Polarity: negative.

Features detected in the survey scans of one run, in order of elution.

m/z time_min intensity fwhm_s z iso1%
627.351 5.13 1.5e6 4 1 35
973.441 5.14 1.6e6 5 1 60
271.167 5.14 1.6e6 4 - -
145.086 5.15 1.7e6 5 - -
469.230 5.15 1.6e6 5 1 23
798.405 5.15 1.5e6 3 1 40
354.240 5.15 1.1e6 3 - -
367.213 5.15 8.4e5 3 - -
209.082 5.15 4.7e6 3 1 12
269.151 5.15 2.1e6 7 1 15
879.319 5.15 1.2e6 5 1 51
602.356 5.15 1.1e6 4 1 36
313.177 5.15 9.6e5 19 - -
388.188 5.16 6.5e6 3 1 23
607.346 5.16 1.0e6 4 - -
191.071 5.17 8.8e5 4 - -
600.304 5.18 1.4e6 6 - -
173.081 5.18 9.5e5 6 - -
794.394 5.19 1.4e6 2 1 40
344.040 5.19 3.2e6 17 1 12
562.267 5.19 1.2e6 5 1 32
352.177 5.20 2.0e6 4 - -
554.283 5.20 9.0e5 4 - -
710.376 5.20 8.6e5 3 - -
267.099 5.21 6.6e6 4 1 13
318.995 5.21 2.7e6 5 1 14
400.188 5.21 1.7e6 4 1 27
223.109 5.21 1.2e6 5 - -
239.038 5.21 8.8e5 5 - -
763.472 5.21 8.6e5 5 1 42
415.103 5.23 5.1e6 4 1 22
600.250 5.23 4.8e6 10 1 39
382.198 5.23 1.3e6 3 - -
582.277 5.23 1.4e6 3 - -
337.132 5.23 1.4e6 4 1 26
269.115 5.23 1.2e6 11 - -
558.238 5.23 1.2e6 3 2 46
303.135 5.23 1.1e6 3 - -
229.083 5.24 9.3e5 18 - -
536.309 5.25 2.1e6 4 1 32
